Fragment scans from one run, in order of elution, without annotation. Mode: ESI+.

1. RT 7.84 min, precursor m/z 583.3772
- 117.098 / 4
- 131.078 / 2
- 175.136 / 1
- 331.178 / 2
- 389.254 / 2
- 547.363 / 2
- 554.372 / 6
- 554.869 / 3
- 555.371 / 2
- 583.375 / 100

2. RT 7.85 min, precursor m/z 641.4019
- 103.081 / 3
- 117.097 / 5
- 131.075 / 22
- 331.227 / 9
- 605.387 / 23
- 605.889 / 12
- 606.397 / 9
- 638.391 / 9
- 638.895 / 6
- 641.401 / 100

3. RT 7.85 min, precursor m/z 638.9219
- 103.084 / 17
- 117.096 / 20
- 131.075 / 73
- 175.139 / 22
- 331.228 / 41
- 605.388 / 100
- 605.893 / 65
- 635.403 / 45
- 635.902 / 33
- 636.390 / 18

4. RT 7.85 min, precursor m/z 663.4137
- 103.082 / 5
- 117.097 / 5
- 131.076 / 24
- 627.401 / 12
- 627.907 / 17
- 628.410 / 10
- 660.403 / 10
- 660.911 / 7
- 661.455 / 6
- 663.413 / 100

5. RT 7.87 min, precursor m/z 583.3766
- 117.098 / 2
- 131.074 / 1
- 175.137 / 2
- 389.218 / 2
- 389.248 / 1
- 447.252 / 2
- 505.303 / 1
- 554.373 / 4
- 554.878 / 3
- 583.375 / 100

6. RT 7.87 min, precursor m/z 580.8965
- 117.097 / 100
- 131.075 / 45
- 175.138 / 51
- 389.212 / 42
- 447.252 / 42
- 505.312 / 39
- 554.371 / 87
- 554.875 / 85
- 563.343 / 39
- 577.383 / 38

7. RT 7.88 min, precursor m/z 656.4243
- 103.081 / 3
- 115.079 / 2
- 117.097 / 5
- 131.076 / 22
- 175.136 / 4
- 620.414 / 12
- 620.920 / 10
- 621.416 / 5
- 652.894 / 3
- 656.423 / 100

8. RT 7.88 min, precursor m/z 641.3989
- 103.081 / 5
- 131.076 / 28
- 175.139 / 6
- 331.226 / 6
- 605.392 / 25
- 605.891 / 14
- 606.393 / 8
- 638.388 / 13
- 639.398 / 9
- 641.399 / 100

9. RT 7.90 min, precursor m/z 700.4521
- 99.087 / 2
- 117.096 / 4
- 131.076 / 2
- 157.129 / 2
- 175.139 / 3
- 233.178 / 2
- 313.204 / 2
- 449.241 / 2
- 671.448 / 2
- 700.448 / 100

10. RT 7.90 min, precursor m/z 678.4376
- 103.045 / 2
- 117.097 / 4
- 131.076 / 3
- 157.124 / 2
- 175.138 / 4
- 233.182 / 3
- 642.425 / 4
- 642.925 / 3
- 649.432 / 2
- 678.437 / 100

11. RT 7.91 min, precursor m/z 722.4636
- 115.081 / 2
- 117.097 / 6
- 131.077 / 2
- 175.137 / 4
- 186.131 / 3
- 233.179 / 2
- 389.251 / 2
- 667.389 / 2
- 693.458 / 2
- 722.462 / 100

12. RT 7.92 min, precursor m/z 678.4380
- 103.046 / 2
- 117.097 / 3
- 131.076 / 2
- 175.139 / 3
- 233.181 / 1
- 405.213 / 2
- 637.374 / 1
- 649.438 / 2
- 649.935 / 2
- 678.437 / 100

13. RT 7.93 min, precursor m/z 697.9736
- 99.086 / 39
- 115.082 / 39
- 117.096 / 88
- 131.076 / 41
- 175.137 / 69
- 233.178 / 58
- 333.153 / 35
- 391.197 / 35
- 681.402 / 36
- 694.467 / 100

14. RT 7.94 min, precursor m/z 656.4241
- 103.046 / 1
- 117.098 / 4
- 131.077 / 1
- 175.138 / 2
- 186.129 / 1
- 620.417 / 2
- 627.427 / 1
- 627.926 / 1
- 651.395 / 2
- 656.423 / 100

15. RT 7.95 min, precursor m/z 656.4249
- 103.046 / 2
- 117.098 / 4
- 175.137 / 3
- 233.178 / 1
- 361.187 / 2
- 419.228 / 1
- 477.272 / 2
- 627.423 / 1
- 651.393 / 2
- 656.424 / 100

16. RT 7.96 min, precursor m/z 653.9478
- 117.097 / 88
- 175.139 / 100
- 233.177 / 45
- 361.185 / 40
- 389.253 / 43
- 419.224 / 47
- 477.272 / 68
- 627.419 / 39
- 627.924 / 39
- 651.391 / 46

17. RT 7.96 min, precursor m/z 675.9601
- 103.047 / 59
- 117.097 / 100
- 157.107 / 38
- 175.139 / 76
- 347.171 / 36
- 405.211 / 55
- 463.255 / 37
- 521.296 / 37
- 649.434 / 50
- 672.454 / 48

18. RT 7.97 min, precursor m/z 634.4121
- 87.051 / 2
- 103.045 / 2
- 117.097 / 4
- 175.139 / 3
- 233.179 / 1
- 375.202 / 3
- 549.331 / 2
- 605.409 / 2
- 605.912 / 2
- 634.412 / 100

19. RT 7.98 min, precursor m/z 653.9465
- 117.097 / 100
- 175.138 / 62
- 186.130 / 43
- 233.178 / 47
- 361.186 / 48
- 419.229 / 44
- 535.315 / 48
- 627.422 / 50
- 650.430 / 40
- 651.390 / 50

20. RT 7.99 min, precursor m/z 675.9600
- 103.046 / 39
- 117.098 / 100
- 131.077 / 34
- 175.140 / 53
- 347.173 / 28
- 405.208 / 43
- 579.335 / 31
- 672.449 / 82
- 672.946 / 29
- 673.449 / 37

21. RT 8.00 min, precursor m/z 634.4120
- 103.045 / 2
- 117.096 / 3
- 175.138 / 3
- 375.201 / 2
- 433.244 / 2
- 491.287 / 2
- 549.331 / 2
- 605.404 / 2
- 607.370 / 2
- 634.410 / 100

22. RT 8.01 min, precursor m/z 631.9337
- 103.045 / 61
- 117.098 / 100
- 157.109 / 40
- 175.139 / 67
- 313.201 / 47
- 433.241 / 62
- 491.283 / 40
- 605.406 / 93
- 607.375 / 36
- 628.418 / 41

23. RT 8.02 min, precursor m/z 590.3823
- 115.081 / 3
- 117.097 / 6
- 131.077 / 12
- 389.255 / 5
- 447.296 / 3
- 554.375 / 38
- 554.876 / 26
- 555.380 / 10
- 587.410 / 4
- 590.381 / 100

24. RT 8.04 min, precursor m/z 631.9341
- 103.045 / 67
- 117.097 / 96
- 161.086 / 59
- 175.138 / 100
- 233.180 / 52
- 375.199 / 55
- 433.244 / 70
- 549.324 / 62
- 607.366 / 51
- 628.422 / 77

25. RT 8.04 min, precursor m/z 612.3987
- 99.088 / 2
- 117.060 / 2
- 117.097 / 5
- 131.077 / 3
- 175.138 / 4
- 389.223 / 2
- 447.259 / 2
- 583.401 / 5
- 583.894 / 4
- 612.398 / 100

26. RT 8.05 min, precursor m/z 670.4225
- 117.095 / 5
- 131.076 / 17
- 175.137 / 9
- 634.412 / 17
- 634.915 / 12
- 635.411 / 9
- 667.419 / 15
- 667.914 / 13
- 668.420 / 7
- 670.424 / 100

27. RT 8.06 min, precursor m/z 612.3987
- 117.061 / 2
- 117.097 / 4
- 175.138 / 2
- 389.210 / 3
- 389.253 / 2
- 505.302 / 2
- 583.397 / 7
- 583.897 / 4
- 584.397 / 3
- 612.399 / 100

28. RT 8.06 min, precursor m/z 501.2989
- 498.344 / 2
- 499.343 / 25
- 501.300 / 100

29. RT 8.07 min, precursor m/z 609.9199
- 117.097 / 100
- 131.077 / 54
- 175.139 / 67
- 331.175 / 37
- 389.207 / 38
- 447.257 / 48
- 505.301 / 54
- 583.394 / 100
- 583.897 / 66
- 607.398 / 35

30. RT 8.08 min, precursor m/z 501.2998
- 499.342 / 81
- 501.300 / 100

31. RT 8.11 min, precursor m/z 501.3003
- 498.363 / 4
- 499.293 / 14
- 499.342 / 100
- 501.301 / 99

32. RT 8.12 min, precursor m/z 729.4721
- 117.098 / 5
- 157.108 / 2
- 175.138 / 4
- 186.128 / 2
- 233.179 / 3
- 389.252 / 2
- 449.239 / 2
- 507.284 / 2
- 681.401 / 2
- 729.472 / 100

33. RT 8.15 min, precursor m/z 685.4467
- 103.045 / 2
- 117.098 / 5
- 175.138 / 4
- 186.130 / 2
- 233.179 / 2
- 389.254 / 2
- 419.227 / 2
- 477.269 / 2
- 651.394 / 2
- 685.445 / 100

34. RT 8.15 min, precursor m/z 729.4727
- 99.088 / 3
- 103.045 / 3
- 117.097 / 7
- 157.109 / 3
- 175.137 / 6
- 186.128 / 3
- 233.179 / 3
- 507.280 / 3
- 565.324 / 3
- 729.471 / 100

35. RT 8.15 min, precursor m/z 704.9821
- 99.087 / 33
- 117.097 / 100
- 157.112 / 32
- 175.138 / 65
- 233.181 / 37
- 389.255 / 36
- 405.215 / 29
- 637.376 / 30
- 695.421 / 39
- 701.464 / 39

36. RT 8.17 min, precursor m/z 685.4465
- 103.045 / 2
- 117.097 / 4
- 175.138 / 3
- 389.253 / 3
- 419.227 / 2
- 477.268 / 2
- 535.312 / 2
- 593.355 / 2
- 656.442 / 2
- 685.445 / 100

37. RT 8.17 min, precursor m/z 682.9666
- 117.098 / 100
- 175.138 / 77
- 233.179 / 36
- 389.255 / 36
- 419.231 / 35
- 477.270 / 36
- 535.311 / 35
- 656.447 / 33
- 656.943 / 40
- 679.447 / 39

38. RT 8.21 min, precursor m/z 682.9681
- 99.086 / 39
- 117.097 / 100
- 157.128 / 43
- 175.137 / 71
- 233.180 / 39
- 419.231 / 46
- 447.293 / 38
- 477.271 / 37
- 535.308 / 42
- 679.458 / 85

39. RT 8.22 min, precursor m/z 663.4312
- 103.045 / 2
- 117.097 / 3
- 131.077 / 2
- 175.136 / 3
- 433.242 / 3
- 491.286 / 3
- 607.368 / 2
- 634.424 / 3
- 660.420 / 2
- 663.433 / 100

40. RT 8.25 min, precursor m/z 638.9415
- 99.089 / 30
- 117.098 / 100
- 175.138 / 42
- 313.201 / 25
- 505.316 / 25
- 612.418 / 76
- 612.926 / 32
- 621.389 / 27
- 635.406 / 43
- 636.411 / 26

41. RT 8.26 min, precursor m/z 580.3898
- 117.099 / 48
- 175.139 / 97
- 313.202 / 43
- 331.215 / 59
- 389.253 / 100
- 447.292 / 49
- 505.339 / 62
- 561.372 / 40
- 571.346 / 51
- 577.368 / 45

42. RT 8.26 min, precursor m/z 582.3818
- 117.096 / 7
- 175.140 / 7
- 177.117 / 6
- 233.180 / 7
- 313.198 / 9
- 331.211 / 7
- 389.252 / 13
- 447.292 / 7
- 579.358 / 7
- 582.380 / 100

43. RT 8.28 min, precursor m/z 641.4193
- 117.096 / 4
- 175.140 / 2
- 331.212 / 2
- 389.218 / 3
- 447.258 / 2
- 447.295 / 2
- 581.718 / 2
- 612.416 / 5
- 621.385 / 2
- 641.418 / 100

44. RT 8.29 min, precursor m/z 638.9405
- 117.097 / 100
- 175.140 / 61
- 186.127 / 44
- 389.217 / 56
- 389.255 / 47
- 447.256 / 73
- 447.288 / 45
- 581.247 / 73
- 612.416 / 92
- 635.732 / 70

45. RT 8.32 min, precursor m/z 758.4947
- 117.097 / 6
- 175.138 / 7
- 186.130 / 3
- 233.179 / 3
- 389.250 / 4
- 507.281 / 2
- 623.364 / 3
- 681.399 / 2
- 739.438 / 3
- 758.493 / 100

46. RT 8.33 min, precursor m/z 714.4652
- 99.087 / 2
- 117.097 / 5
- 175.138 / 3
- 186.129 / 3
- 233.179 / 2
- 313.203 / 2
- 389.252 / 2
- 535.311 / 2
- 593.346 / 2
- 714.466 / 100

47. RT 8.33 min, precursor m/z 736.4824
- 103.046 / 2
- 117.097 / 8
- 157.110 / 2
- 157.128 / 2
- 175.139 / 3
- 186.130 / 2
- 233.180 / 2
- 389.255 / 3
- 405.210 / 2
- 736.479 / 100

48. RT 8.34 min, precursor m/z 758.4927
- 117.097 / 6
- 175.138 / 6
- 186.129 / 3
- 233.179 / 3
- 313.200 / 2
- 447.290 / 2
- 565.320 / 3
- 623.364 / 3
- 739.448 / 3
- 758.493 / 100

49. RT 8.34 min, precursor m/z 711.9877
- 103.047 / 34
- 117.097 / 95
- 157.128 / 35
- 175.139 / 100
- 233.179 / 41
- 313.201 / 38
- 389.248 / 29
- 419.226 / 32
- 535.311 / 39
- 708.467 / 38

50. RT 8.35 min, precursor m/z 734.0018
- 99.087 / 28
- 117.097 / 100
- 157.127 / 46
- 175.137 / 68
- 186.130 / 30
- 233.180 / 46
- 389.254 / 42
- 405.214 / 31
- 695.417 / 36
- 730.491 / 47

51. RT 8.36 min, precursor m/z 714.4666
- 103.045 / 3
- 117.097 / 5
- 157.110 / 2
- 175.138 / 4
- 389.252 / 3
- 419.229 / 2
- 477.267 / 2
- 593.352 / 3
- 651.394 / 2
- 714.466 / 100

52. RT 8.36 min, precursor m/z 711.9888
- 117.098 / 100
- 157.110 / 46
- 175.139 / 71
- 233.179 / 34
- 389.256 / 34
- 447.292 / 31
- 477.267 / 32
- 593.354 / 50
- 651.390 / 30
- 709.439 / 41

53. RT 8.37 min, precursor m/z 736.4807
- 117.097 / 8
- 157.108 / 3
- 175.139 / 5
- 186.129 / 3
- 233.180 / 3
- 313.201 / 3
- 331.211 / 2
- 389.255 / 4
- 447.294 / 4
- 736.479 / 100

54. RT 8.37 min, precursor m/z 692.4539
- 103.046 / 2
- 117.097 / 5
- 175.138 / 4
- 233.178 / 2
- 389.258 / 2
- 433.239 / 2
- 491.287 / 2
- 607.369 / 3
- 665.407 / 2
- 692.453 / 100

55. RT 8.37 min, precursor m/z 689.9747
- 103.046 / 36
- 117.097 / 100
- 157.128 / 45
- 175.137 / 71
- 233.178 / 30
- 389.257 / 30
- 549.324 / 45
- 607.367 / 35
- 663.454 / 43
- 665.410 / 34

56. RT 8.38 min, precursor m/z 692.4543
- 103.045 / 3
- 117.097 / 4
- 175.139 / 4
- 375.198 / 2
- 389.253 / 2
- 433.241 / 4
- 447.294 / 2
- 491.282 / 2
- 665.410 / 2
- 692.452 / 100

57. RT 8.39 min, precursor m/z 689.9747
- 99.087 / 40
- 117.096 / 100
- 157.127 / 50
- 175.138 / 74
- 233.181 / 34
- 389.256 / 38
- 433.238 / 38
- 607.370 / 53
- 663.450 / 36
- 665.411 / 40

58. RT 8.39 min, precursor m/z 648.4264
- 117.098 / 10
- 131.076 / 10
- 586.394 / 8
- 612.416 / 26
- 612.918 / 19
- 613.413 / 7
- 645.418 / 28
- 645.752 / 23
- 646.088 / 15
- 648.425 / 100

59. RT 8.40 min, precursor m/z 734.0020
- 115.081 / 19
- 117.097 / 58
- 157.111 / 16
- 157.125 / 16
- 175.139 / 47
- 255.163 / 16
- 306.283 / 19
- 729.993 / 27
- 730.488 / 100
- 730.994 / 64

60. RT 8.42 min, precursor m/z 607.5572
- 135.123 / 10
- 149.137 / 16
- 163.153 / 11
- 189.169 / 14
- 203.184 / 12
- 205.200 / 15
- 257.231 / 12
- 285.261 / 12
- 369.354 / 100
- 370.358 / 29

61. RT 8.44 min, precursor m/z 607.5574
- 109.107 / 14
- 135.123 / 14
- 149.137 / 14
- 163.153 / 13
- 189.169 / 16
- 203.184 / 13
- 257.232 / 12
- 285.261 / 14
- 369.354 / 100
- 370.359 / 38

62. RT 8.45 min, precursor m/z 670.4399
- 117.097 / 7
- 157.127 / 2
- 175.138 / 6
- 389.256 / 3
- 447.257 / 3
- 505.321 / 2
- 563.339 / 3
- 641.443 / 4
- 641.939 / 2
- 670.440 / 100

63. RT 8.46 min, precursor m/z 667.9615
- 117.096 / 44
- 175.138 / 45
- 233.178 / 22
- 447.256 / 22
- 505.305 / 21
- 641.432 / 22
- 664.764 / 67
- 665.099 / 100
- 665.432 / 67
- 665.774 / 31

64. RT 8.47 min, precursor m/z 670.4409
- 117.061 / 2
- 117.096 / 7
- 175.138 / 3
- 233.178 / 2
- 389.218 / 3
- 389.251 / 2
- 447.257 / 2
- 505.304 / 2
- 641.440 / 3
- 670.440 / 100

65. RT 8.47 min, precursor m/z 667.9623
- 117.097 / 26
- 175.139 / 17
- 447.259 / 15
- 505.303 / 16
- 621.377 / 14
- 641.942 / 15
- 664.763 / 65
- 665.101 / 100
- 665.438 / 59
- 665.771 / 27

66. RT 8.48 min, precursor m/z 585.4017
- 117.098 / 100
- 133.091 / 82
- 175.139 / 66
- 331.217 / 71
- 371.247 / 51
- 389.250 / 84
- 447.295 / 69
- 495.274 / 55
- 505.340 / 57
- 563.374 / 53

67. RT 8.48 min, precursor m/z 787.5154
- 99.088 / 3
- 103.046 / 3
- 117.098 / 8
- 157.128 / 3
- 175.138 / 7
- 186.128 / 4
- 233.179 / 3
- 447.295 / 3
- 681.404 / 3
- 787.513 / 100

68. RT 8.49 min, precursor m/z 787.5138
- 117.097 / 7
- 175.137 / 6
- 186.128 / 5
- 233.179 / 3
- 389.253 / 3
- 447.292 / 4
- 623.363 / 3
- 681.405 / 3
- 739.448 / 3
- 787.514 / 100

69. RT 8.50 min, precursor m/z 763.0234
- 117.097 / 100
- 157.109 / 35
- 175.139 / 66
- 186.129 / 39
- 233.181 / 35
- 389.256 / 24
- 447.293 / 25
- 695.424 / 26
- 753.460 / 32
- 759.506 / 30

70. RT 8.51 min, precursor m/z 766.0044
- 117.098 / 8
- 157.109 / 5
- 175.139 / 4
- 186.129 / 4
- 389.249 / 4
- 447.294 / 4
- 637.377 / 4
- 695.420 / 4
- 753.462 / 4
- 766.003 / 100

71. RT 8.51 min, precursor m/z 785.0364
- 99.087 / 35
- 117.097 / 91
- 175.138 / 100
- 233.180 / 27
- 389.252 / 27
- 391.195 / 29
- 681.405 / 33
- 781.025 / 29
- 781.523 / 64
- 782.028 / 47

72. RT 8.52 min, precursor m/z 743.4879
- 117.098 / 10
- 157.109 / 3
- 175.138 / 5
- 233.179 / 4
- 389.254 / 4
- 447.297 / 3
- 477.268 / 3
- 505.340 / 3
- 709.440 / 4
- 743.487 / 100

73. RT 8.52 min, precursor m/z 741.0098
- 99.087 / 28
- 117.098 / 100
- 157.109 / 28
- 157.127 / 32
- 175.138 / 55
- 186.129 / 34
- 389.253 / 40
- 447.294 / 35
- 505.333 / 33
- 593.355 / 35

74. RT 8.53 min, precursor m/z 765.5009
- 117.097 / 8
- 157.109 / 3
- 175.138 / 4
- 233.180 / 4
- 389.253 / 4
- 579.335 / 3
- 637.378 / 3
- 695.420 / 3
- 753.465 / 3
- 765.501 / 100

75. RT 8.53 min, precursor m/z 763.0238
- 117.097 / 100
- 157.127 / 29
- 175.139 / 66
- 233.179 / 33
- 389.255 / 27
- 521.298 / 25
- 637.382 / 25
- 695.417 / 23
- 759.515 / 41
- 760.005 / 26

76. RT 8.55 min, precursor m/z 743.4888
- 117.097 / 5
- 157.110 / 3
- 157.126 / 3
- 175.139 / 5
- 186.128 / 3
- 389.250 / 5
- 447.296 / 4
- 535.311 / 3
- 709.434 / 3
- 743.487 / 100

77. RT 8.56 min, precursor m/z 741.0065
- 117.097 / 83
- 175.138 / 100
- 186.129 / 37
- 233.180 / 39
- 361.189 / 34
- 389.256 / 46
- 447.292 / 47
- 505.333 / 36
- 651.392 / 37
- 737.496 / 51

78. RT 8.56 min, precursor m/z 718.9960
- 103.046 / 41
- 117.097 / 100
- 157.113 / 37
- 175.139 / 80
- 233.180 / 42
- 375.202 / 32
- 389.252 / 55
- 447.298 / 51
- 491.284 / 48
- 607.372 / 38

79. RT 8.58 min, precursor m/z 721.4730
- 117.097 / 8
- 157.127 / 4
- 175.137 / 7
- 186.127 / 3
- 233.180 / 4
- 491.285 / 3
- 549.329 / 3
- 607.367 / 4
- 665.403 / 3
- 721.473 / 100

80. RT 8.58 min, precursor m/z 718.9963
- 117.097 / 86
- 175.137 / 100
- 186.130 / 41
- 233.178 / 58
- 375.205 / 47
- 389.251 / 42
- 505.334 / 43
- 607.370 / 43
- 665.404 / 47
- 715.475 / 41

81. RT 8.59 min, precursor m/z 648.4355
- 117.096 / 64
- 133.090 / 43
- 175.138 / 47
- 389.251 / 46
- 612.413 / 100
- 612.918 / 83
- 613.428 / 41
- 627.362 / 37
- 645.079 / 35
- 645.473 / 37

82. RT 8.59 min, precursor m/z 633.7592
- 117.098 / 100
- 175.138 / 57
- 313.201 / 30
- 331.211 / 25
- 371.245 / 27
- 389.253 / 67
- 447.300 / 78
- 505.336 / 69
- 563.377 / 41
- 621.412 / 44

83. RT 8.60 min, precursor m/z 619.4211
- 117.096 / 100
- 133.091 / 37
- 157.128 / 31
- 175.136 / 57
- 313.201 / 37
- 389.252 / 60
- 447.292 / 57
- 505.332 / 46
- 597.346 / 33
- 616.396 / 34

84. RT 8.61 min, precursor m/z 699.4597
- 99.088 / 3
- 117.097 / 5
- 133.091 / 4
- 175.138 / 4
- 233.181 / 3
- 447.259 / 4
- 505.303 / 3
- 639.428 / 3
- 697.423 / 3
- 699.460 / 100

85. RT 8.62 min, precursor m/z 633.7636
- 89.067 / 42
- 115.080 / 32
- 117.097 / 100
- 175.137 / 60
- 389.254 / 45
- 447.295 / 38
- 505.337 / 34
- 506.343 / 33
- 630.399 / 47
- 631.073 / 39

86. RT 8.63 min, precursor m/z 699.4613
- 117.060 / 3
- 117.097 / 6
- 175.138 / 4
- 186.129 / 3
- 389.255 / 3
- 447.259 / 3
- 505.301 / 3
- 563.351 / 3
- 621.383 / 3
- 699.461 / 100

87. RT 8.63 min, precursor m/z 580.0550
- 117.097 / 31
- 175.137 / 17
- 313.203 / 15
- 331.210 / 16
- 389.255 / 16
- 447.293 / 20
- 563.377 / 18
- 576.706 / 54
- 577.044 / 100
- 577.381 / 47

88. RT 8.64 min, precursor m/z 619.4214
- 87.053 / 64
- 117.099 / 66
- 175.139 / 78
- 233.179 / 52
- 389.247 / 55
- 447.296 / 100
- 455.282 / 53
- 505.337 / 79
- 616.068 / 61
- 616.391 / 61

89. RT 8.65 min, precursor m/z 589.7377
- 117.096 / 84
- 133.092 / 53
- 175.138 / 54
- 313.201 / 59
- 389.256 / 96
- 393.214 / 60
- 447.295 / 100
- 505.336 / 85
- 567.337 / 52
- 587.552 / 52

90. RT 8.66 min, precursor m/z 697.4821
- 117.097 / 100
- 175.137 / 53
- 233.179 / 36
- 313.201 / 22
- 389.222 / 43
- 447.266 / 38
- 505.331 / 34
- 563.340 / 30
- 621.400 / 22
- 670.465 / 42

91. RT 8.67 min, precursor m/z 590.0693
- 117.098 / 100
- 133.093 / 40
- 175.138 / 56
- 313.200 / 47
- 331.212 / 53
- 389.254 / 70
- 393.218 / 59
- 447.297 / 83
- 505.338 / 53
- 563.375 / 43

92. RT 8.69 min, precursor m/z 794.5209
- 99.087 / 3
- 117.097 / 8
- 157.111 / 4
- 175.139 / 6
- 186.130 / 4
- 233.178 / 4
- 447.297 / 3
- 637.381 / 3
- 695.414 / 4
- 794.523 / 100

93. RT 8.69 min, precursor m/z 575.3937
- 117.098 / 100
- 233.181 / 39
- 313.202 / 32
- 331.206 / 49
- 349.184 / 40
- 389.253 / 80
- 407.227 / 37
- 447.292 / 51
- 505.330 / 41
- 563.379 / 46

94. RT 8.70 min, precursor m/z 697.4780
- 117.060 / 38
- 117.097 / 100
- 175.138 / 35
- 233.181 / 47
- 389.254 / 28
- 505.301 / 32
- 505.333 / 33
- 639.426 / 32
- 639.765 / 31
- 693.972 / 35

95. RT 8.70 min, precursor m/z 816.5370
- 117.097 / 10
- 157.112 / 4
- 157.125 / 5
- 175.139 / 7
- 233.178 / 6
- 389.254 / 5
- 563.379 / 3
- 681.405 / 5
- 797.485 / 4
- 816.535 / 100

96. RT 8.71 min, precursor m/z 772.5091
- 115.081 / 3
- 117.098 / 6
- 175.139 / 4
- 186.129 / 3
- 233.179 / 3
- 389.255 / 4
- 447.293 / 3
- 505.337 / 3
- 767.475 / 3
- 772.508 / 100

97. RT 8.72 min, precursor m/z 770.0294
- 103.044 / 31
- 117.097 / 100
- 157.129 / 59
- 175.138 / 85
- 186.129 / 32
- 233.180 / 47
- 389.253 / 52
- 447.297 / 53
- 709.433 / 38
- 767.474 / 53

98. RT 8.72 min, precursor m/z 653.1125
- 89.069 / 33
- 108.091 / 32
- 117.099 / 100
- 133.091 / 60
- 175.139 / 54
- 233.179 / 32
- 389.253 / 52
- 447.294 / 34
- 505.338 / 35
- 650.753 / 40

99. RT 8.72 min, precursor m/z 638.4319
- 99.088 / 55
- 103.045 / 46
- 115.082 / 47
- 117.098 / 56
- 133.093 / 62
- 175.137 / 78
- 389.252 / 45
- 447.292 / 78
- 635.409 / 100
- 636.085 / 43

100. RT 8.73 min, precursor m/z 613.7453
- 103.046 / 28
- 115.084 / 33
- 117.097 / 47
- 175.138 / 36
- 447.296 / 35
- 505.319 / 24
- 610.733 / 100
- 611.065 / 84
- 611.401 / 76
- 611.726 / 29

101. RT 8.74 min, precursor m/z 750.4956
- 117.097 / 8
- 175.138 / 6
- 389.254 / 5
- 447.295 / 5
- 723.450 / 4
- 747.487 / 11
- 747.821 / 13
- 748.154 / 12
- 748.486 / 5
- 750.495 / 100

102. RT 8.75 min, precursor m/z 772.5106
- 117.097 / 10
- 175.137 / 6
- 186.129 / 6
- 233.179 / 4
- 389.252 / 4
- 447.293 / 6
- 477.266 / 4
- 593.352 / 4
- 709.437 / 4
- 772.507 / 100

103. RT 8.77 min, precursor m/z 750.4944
- 117.097 / 7
- 175.139 / 5
- 233.180 / 3
- 389.254 / 4
- 447.296 / 3
- 747.484 / 11
- 747.820 / 11
- 748.156 / 9
- 748.490 / 5
- 750.494 / 100

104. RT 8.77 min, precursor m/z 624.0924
- 117.097 / 97
- 133.091 / 36
- 175.138 / 42
- 177.117 / 36
- 389.256 / 40
- 447.288 / 38
- 563.374 / 32
- 621.074 / 35
- 621.414 / 44
- 622.026 / 100

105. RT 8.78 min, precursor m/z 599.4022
- 117.097 / 55
- 175.137 / 28
- 389.252 / 43
- 447.296 / 34
- 505.331 / 26
- 563.371 / 21
- 596.056 / 74
- 596.391 / 100
- 596.728 / 74
- 597.060 / 26

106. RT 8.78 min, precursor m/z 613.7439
- 87.052 / 9
- 117.096 / 12
- 389.254 / 10
- 447.296 / 14
- 505.337 / 14
- 610.395 / 10
- 610.734 / 98
- 611.070 / 100
- 611.402 / 48
- 611.736 / 24

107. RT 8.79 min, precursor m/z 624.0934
- 117.097 / 100
- 175.139 / 36
- 331.212 / 40
- 389.252 / 39
- 437.234 / 35
- 447.292 / 56
- 505.333 / 54
- 563.379 / 37
- 621.415 / 43
- 622.031 / 85

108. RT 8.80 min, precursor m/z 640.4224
- 117.098 / 14
- 133.093 / 6
- 175.138 / 11
- 389.253 / 12
- 447.296 / 11
- 505.336 / 7
- 563.380 / 8
- 597.341 / 5
- 637.689 / 6
- 640.420 / 100

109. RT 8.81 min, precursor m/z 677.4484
- 117.097 / 14
- 157.126 / 7
- 175.139 / 11
- 177.119 / 6
- 641.436 / 22
- 641.938 / 18
- 674.105 / 9
- 674.436 / 14
- 674.775 / 8
- 677.445 / 100

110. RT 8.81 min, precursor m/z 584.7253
- 117.098 / 25
- 299.143 / 38
- 331.213 / 14
- 389.254 / 32
- 447.291 / 22
- 505.336 / 26
- 581.381 / 25
- 581.712 / 33
- 582.370 / 100
- 582.871 / 62

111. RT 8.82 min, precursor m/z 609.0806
- 89.066 / 36
- 115.080 / 38
- 117.097 / 100
- 133.091 / 42
- 175.139 / 41
- 389.253 / 80
- 447.293 / 54
- 505.337 / 44
- 606.057 / 35
- 606.401 / 36

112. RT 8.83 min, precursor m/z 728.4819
- 117.097 / 7
- 175.139 / 4
- 233.179 / 4
- 389.219 / 3
- 389.254 / 5
- 447.260 / 4
- 447.293 / 5
- 505.322 / 4
- 679.432 / 4
- 728.481 / 100

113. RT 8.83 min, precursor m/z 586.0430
- 117.094 / 7
- 175.138 / 13
- 299.140 / 28
- 331.209 / 7
- 389.255 / 13
- 447.292 / 12
- 505.340 / 9
- 582.876 / 22
- 583.370 / 12
- 586.042 / 100

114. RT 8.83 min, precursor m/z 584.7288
- 117.097 / 29
- 299.143 / 55
- 389.253 / 31
- 447.294 / 18
- 461.281 / 17
- 581.383 / 68
- 581.718 / 75
- 582.053 / 44
- 582.371 / 100
- 582.872 / 53

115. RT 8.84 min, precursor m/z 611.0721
- 117.097 / 16
- 133.092 / 8
- 175.137 / 11
- 331.214 / 8
- 389.251 / 14
- 447.291 / 12
- 505.331 / 10
- 609.031 / 8
- 609.366 / 8
- 611.067 / 100

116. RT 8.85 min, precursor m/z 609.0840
- 117.097 / 90
- 133.091 / 41
- 175.138 / 48
- 371.242 / 37
- 389.253 / 58
- 393.212 / 43
- 447.294 / 100
- 505.336 / 64
- 563.378 / 53
- 605.724 / 46

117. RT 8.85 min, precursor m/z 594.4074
- 117.097 / 56
- 133.092 / 41
- 175.138 / 60
- 331.211 / 40
- 349.185 / 51
- 389.250 / 100
- 447.295 / 66
- 505.327 / 66
- 563.375 / 49
- 591.380 / 37

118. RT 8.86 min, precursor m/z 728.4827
- 117.097 / 9
- 157.128 / 4
- 175.138 / 5
- 186.130 / 5
- 233.179 / 4
- 389.224 / 3
- 389.252 / 4
- 447.257 / 3
- 447.296 / 5
- 728.480 / 100

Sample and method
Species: Mus musculus
Instrument: impact
Preparation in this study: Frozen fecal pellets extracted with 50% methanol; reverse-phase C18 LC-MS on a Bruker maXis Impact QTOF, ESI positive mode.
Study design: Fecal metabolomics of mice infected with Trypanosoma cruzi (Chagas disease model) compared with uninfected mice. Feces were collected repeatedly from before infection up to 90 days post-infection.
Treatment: Trypanosoma cruzi infection (CL+Luc)
Time: day 49 post-infection
Extract: 50% methanol
Material: feces
Infection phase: post
Method: LC-MS C18 positive ESI, maXis Impact
Latitude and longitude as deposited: 32.84 N, 117.26 W
Health: Chagas disease (infected)
